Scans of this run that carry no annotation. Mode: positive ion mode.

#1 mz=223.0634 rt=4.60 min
strong (>30%): 91.0576 218.9216 223.0627
medium (5-30%): 57.0702 73.0472 74.8868 207.0327 209.0119

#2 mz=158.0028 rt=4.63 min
strong (>30%): 97.0079 125.0025
medium (5-30%): 78.9976 106.9921
weak (<5%): 53.0393 57.0706 72.0813 75.9359 95.0495 102.0915 112.0759 113.0599 116.9622 120.0238 130.0080 134.9723 141.0003 148.0182

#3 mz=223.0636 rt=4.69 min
strong (>30%): 91.0576 218.9215 223.0645
medium (5-30%): 73.0472 83.0497 199.9966 207.0322

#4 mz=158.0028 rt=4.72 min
strong (>30%): 97.0079 125.0025
medium (5-30%): 78.9975 106.9922
weak (<5%): 53.0393 57.0706 72.0813 95.0494 102.0913 105.0448 112.0761 113.0598 116.9625 120.0235 130.0079 134.9723 141.0002 148.0182

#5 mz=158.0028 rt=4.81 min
strong (>30%): 97.0079 125.0025
medium (5-30%): 78.9975 106.9922
weak (<5%): 53.0393 57.0707 72.0813 75.9359 95.0493 102.0915 105.0452 112.0756 113.0599 116.9621 130.0077 134.9724 141.0008 148.0181

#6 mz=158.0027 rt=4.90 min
strong (>30%): 97.0079 125.0025
medium (5-30%): 78.9975 106.9922
weak (<5%): 53.0394 57.0706 72.0812 75.9361 95.0493 102.0916 105.0451 112.0761 113.0600 120.0238 130.0076 134.9725 141.0005 148.0185

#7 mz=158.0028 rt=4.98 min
strong (>30%): 97.0079 125.0025
medium (5-30%): 78.9975 106.9922 113.0598
weak (<5%): 53.0391 57.0705 69.0340 72.0813 75.9357 95.0491 102.0917 105.0450 112.0759 116.9621 134.9725 141.0010 148.0182

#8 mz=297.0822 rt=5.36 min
strong (>30%): 217.8202 217.8468 266.9994 283.0294
medium (5-30%): 73.0474 91.0580 159.9903 225.0416 239.9725

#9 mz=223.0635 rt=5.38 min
strong (>30%): 57.0706 91.0578 223.0635
medium (5-30%): 59.0411 67.0552

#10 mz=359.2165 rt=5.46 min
strong (>30%): 217.9297 359.2164
medium (5-30%): 74.0971 105.0335 149.0601 231.0965 245.1124 303.3421
weak (<5%): 67.0079 113.1223 242.1024

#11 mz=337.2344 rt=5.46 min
strong (>30%): 337.2342
weak (<5%): 61.0602 303.3272

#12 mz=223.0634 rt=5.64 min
strong (>30%): 52.9894 57.0708 81.0704 84.1041 91.0578 107.0857 176.9531 223.0633

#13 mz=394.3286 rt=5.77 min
strong (>30%): 394.3285
medium (5-30%): 74.0971 256.7651
weak (<5%): 128.8251

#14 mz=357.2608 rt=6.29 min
strong (>30%): 357.2607
medium (5-30%): 74.0966 80.9483 91.0576 224.7760 224.7980 235.0403
weak (<5%): 91.9871

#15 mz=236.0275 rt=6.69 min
strong (>30%): 213.0116
medium (5-30%): 88.0220 169.9695 224.7774 236.0285
weak (<5%): 55.9521 160.8473 212.9228

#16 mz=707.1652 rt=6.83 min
strong (>30%): 707.1685
medium (5-30%): 59.0499 74.0968 91.0576 166.1362 208.0779 369.1679 592.2026
weak (<5%): 72.9824

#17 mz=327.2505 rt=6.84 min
strong (>30%): 327.2506
medium (5-30%): 89.0599 90.9771 213.0112 303.3268
weak (<5%): 98.0028 129.9907 241.8377 287.8655

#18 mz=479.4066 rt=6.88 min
strong (>30%): 479.4063
medium (5-30%): 52.9692 52.9827 80.9485 90.9771 149.0179 206.0847 224.7854 263.7612

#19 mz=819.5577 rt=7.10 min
strong (>30%): 537.3033 819.5596
medium (5-30%): 74.0970 91.0592 192.8808 249.2311 258.8892 299.2570 303.3373 509.5266 643.5212

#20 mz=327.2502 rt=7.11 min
strong (>30%): 217.7684 327.2498
medium (5-30%): 89.0597 90.9770 140.1681 183.1644 213.0108 217.7951 303.3208 311.0543
weak (<5%): 70.0535 95.9175

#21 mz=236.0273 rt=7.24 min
strong (>30%): 213.0115
medium (5-30%): 88.0217 169.9696 212.9895 224.7899 236.0274
weak (<5%): 151.1626

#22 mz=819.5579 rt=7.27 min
strong (>30%): 537.3005 819.5560
medium (5-30%): 74.0966 224.7766 224.7976 245.2144 643.5222 731.1686

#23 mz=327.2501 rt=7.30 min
strong (>30%): 327.2498
medium (5-30%): 89.0597 90.9769 200.1214 213.0104 224.7840 224.8046 246.3038

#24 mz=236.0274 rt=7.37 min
strong (>30%): 213.0116
medium (5-30%): 169.9699
weak (<5%): 88.0222 145.0102 181.8938 236.0259

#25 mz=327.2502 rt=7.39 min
strong (>30%): 327.2504
medium (5-30%): 89.0601 90.9774 105.0866 213.0119 224.7879
weak (<5%): 55.9647 198.8696 202.1514

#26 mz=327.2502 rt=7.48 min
strong (>30%): 327.2502
medium (5-30%): 90.9768 213.0112 224.7989 226.0438
weak (<5%): 100.0712

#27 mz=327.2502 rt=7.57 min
strong (>30%): 327.2505
medium (5-30%): 86.0158 89.0601 90.9770 100.9190 130.1667 213.0112 224.7856

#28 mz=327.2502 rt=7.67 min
strong (>30%): 327.2499
medium (5-30%): 89.0600 90.9770 136.0043 213.0118 224.7865 238.1868 273.7223

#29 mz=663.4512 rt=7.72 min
strong (>30%): 136.0617 327.0776 383.1402 439.2026 495.2652 551.3279
medium (5-30%): 57.0705 607.3898
weak (<5%): 55.0278 55.0312 137.0661 147.1169 251.0464 307.1095

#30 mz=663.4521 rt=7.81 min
strong (>30%): 136.0617 327.0775 383.1401 439.2025 495.2651 551.3278
medium (5-30%): 57.0705 607.3893
weak (<5%): 55.0278 55.0312 137.0662 147.1167 251.0465 307.1081 495.3267

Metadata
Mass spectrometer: Q Exactive HF
Method: Q Exactive HF
Run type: blank
Title: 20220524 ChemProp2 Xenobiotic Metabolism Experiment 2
